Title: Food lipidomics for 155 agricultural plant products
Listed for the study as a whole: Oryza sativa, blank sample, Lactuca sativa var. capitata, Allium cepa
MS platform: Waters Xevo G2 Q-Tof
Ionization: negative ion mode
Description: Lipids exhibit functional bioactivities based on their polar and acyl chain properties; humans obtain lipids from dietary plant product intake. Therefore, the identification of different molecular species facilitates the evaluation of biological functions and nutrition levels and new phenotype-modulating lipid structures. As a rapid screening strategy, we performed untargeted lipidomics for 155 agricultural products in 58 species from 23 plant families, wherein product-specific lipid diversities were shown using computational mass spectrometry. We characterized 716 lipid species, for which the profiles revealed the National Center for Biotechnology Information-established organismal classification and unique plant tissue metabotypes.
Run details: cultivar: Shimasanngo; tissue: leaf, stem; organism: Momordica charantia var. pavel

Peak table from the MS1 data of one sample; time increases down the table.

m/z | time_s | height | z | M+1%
132.869 | 39 | 2.8e2 | - | -
134.037 | 39 | 2.2e2 | - | -
257.818 | 40 | 5.4e2 | - | -
299.866 | 40 | 2.5e2 | - | -
695.411 | 40 | 3.3e2 | - | -
180.842 | 40 | 7.1e2 | - | -
857.451 | 40 | 2.7e2 | - | -
793.389 | 40 | 4.7e2 | - | -
148.050 | 40 | 2.4e2 | - | -
697.389 | 41 | 4.1e2 | - | -
187.861 | 41 | 3.1e2 | - | -
670.393 | 41 | 2.9e2 | - | -
309.202 | 41 | 2.1e2 | - | -
107.027 | 42 | 2.6e2 | - | -
158.974 | 42 | 4.4e2 | - | -
206.973 | 43 | 5.1e2 | - | -
195.815 | 44 | 4.1e2 | - | -
123.058 | 44 | 3.2e2 | - | -
299.872 | 44 | 2.4e2 | - | -
257.823 | 44 | 4.3e2 | - | -
794.445 | 44 | 2.8e2 | - | -
322.717 | 44 | 2.3e2 | - | -
121.045 | 44 | 2.2e2 | - | -
261.892 | 45 | 6.2e2 | - | -
875.449 | 45 | 4.5e2 | - | -
671.380 | 45 | 4.4e2 | - | -
210.952 | 45 | 3.8e2 | - | -
695.401 | 45 | 3.0e2 | - | -
144.883 | 45 | 2.2e2 | - | -
681.409 | 45 | 6.8e2 | - | -
259.819 | 45 | 3.9e2 | - | -
697.393 | 45 | 5.3e2 | 1 | 43
305.941 | 45 | 2.2e2 | - | -
137.012 | 46 | 3.0e2 | - | -
160.843 | 46 | 2.6e2 | - | -
341.053 | 46 | 2.2e2 | - | -
885.479 | 46 | 5.9e2 | - | -
758.258 | 46 | 3.2e2 | - | -
158.981 | 46 | 6.7e2 | - | -
162.840 | 46 | 4.3e2 | - | -
